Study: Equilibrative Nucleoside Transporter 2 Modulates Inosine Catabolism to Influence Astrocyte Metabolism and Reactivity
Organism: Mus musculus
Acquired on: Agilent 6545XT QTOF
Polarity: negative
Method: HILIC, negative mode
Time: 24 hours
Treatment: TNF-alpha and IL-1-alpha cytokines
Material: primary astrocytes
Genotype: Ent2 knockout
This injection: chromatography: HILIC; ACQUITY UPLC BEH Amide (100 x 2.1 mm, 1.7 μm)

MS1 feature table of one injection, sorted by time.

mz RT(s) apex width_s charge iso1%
99.0 10 3.0e2 4 - -
122.0 12 2.8e2 5 - -
80.9 16 2.8e2 5 - -
117.0 19 3.5e2 9 - -
73.0 21 3.0e2 3 - -
66.0 22 2.4e2 4 - -
73.0 26 3.6e2 2 - -
99.0 28 2.8e2 9 - -
80.9 28 3.6e2 25 - -
117.0 32 3.3e2 5 - -
99.0 32 3.3e2 2 - -
73.0 34 3.3e2 19 - -
78.9 34 3.1e2 9 - -
99.0 39 2.8e2 6 - -
136.9 41 2.7e2 4 - -
205.0 90 2.6e2 2 - -
217.0 90 2.9e2 15 - -
115.0 91 3.6e2 7 - -
261.0 91 3.3e2 5 - -
128.1 99 2.6e2 3 - -
269.0 100 2.9e2 7 - -
146.0 105 3.4e2 8 - -
128.1 105 2.9e2 2 - -
103.0 111 3.1e2 4 - -
53.0 114 2.9e2 7 - -
217.1 126 3.4e2 2 - -
162.8 127 3.6e2 5 - -
134.9 128 3.3e2 2 - -
69.0 128 3.1e2 2 - -
160.8 128 2.9e2 3 - -
88.0 138 2.7e2 2 - -
103.0 139 3.1e2 4 - -
201.0 140 3.4e2 17 - -
146.1 142 3.6e2 3 - -
153.0 149 3.4e2 3 - -
108.0 152 3.6e2 5 - -
365.1 155 3.3e2 2 - -
154.9 158 3.3e2 4 - -
122.0 160 3.3e2 9 - -
187.1 163 3.6e2 3 - -
255.2 168 2.7e2 6 - -
287.0 169 3.5e2 12 - -
137.0 171 3.5e2 3 - -
157.0 177 3.2e2 6 - -
173.0 178 3.0e2 5 - -
85.0 178 3.0e2 4 - -
499.0 183 3.3e2 2 - -
107.0 184 3.2e2 2 - -
84.0 184 3.5e2 3 - -
287.0 186 2.9e2 9 - -
67.0 187 3.7e2 11 - -
202.0 187 3.3e2 9 - -
206.0 188 3.4e2 3 - -
62.0 188 2.9e2 3 - -
175.0 189 3.6e2 10 - -
546.8 198 2.9e2 2 - -
840.7 199 3.5e2 3 - -
952.7 199 2.9e2 3 - -
690.8 200 3.7e2 7 - -
885.8 200 2.7e2 4 - -
589.8 201 3.0e2 4 - -
507.9 201 2.5e2 3 - -
1082.7 203 3.7e2 12 - -
1059.7 206 3.3e2 5 - -
991.8 210 3.0e2 5 - -
1274.7 211 3.1e2 12 - -
1255.7 211 3.6e2 5 - -
1284.7 213 3.5e2 12 1 119
1333.7 214 3.4e2 12 - -
1332.7 216 3.7e2 7 - -
1237.2 216 3.0e2 4 - -
1122.8 223 3.5e2 5 - -
634.9 224 3.3e2 3 - -
572.9 225 3.3e2 4 - -
1067.0 229 3.5e2 2 - -
127.0 230 3.0e2 3 - -
458.9 234 3.3e2 6 - -
115.0 234 3.1e2 5 - -
86.0 240 3.2e2 3 - -
308.1 243 2.8e2 3 - -
154.1 246 3.5e2 3 - -
153.0 248 3.4e2 5 - -
220.9 251 3.1e2 7 - -
151.0 252 3.6e2 3 - -
195.1 253 3.1e2 5 - -
173.0 255 3.0e2 4 - -
324.1 265 2.8e2 3 - -
288.1 267 3.1e2 2 - -
369.0 271 3.5e2 2 - -
407.0 271 2.9e2 2 - -
114.0 278 2.7e2 3 - -
226.1 279 2.6e2 4 - -
79.0 283 3.6e2 2 - -
217.0 288 3.6e2 23 - -
136.9 302 3.0e2 7 - -
217.0 310 3.2e2 12 - -
111.0 317 3.2e2 2 - -
369.0 320 3.6e2 3 - -
78.0 320 2.8e2 4 - -
512.8 326 3.3e2 2 - -
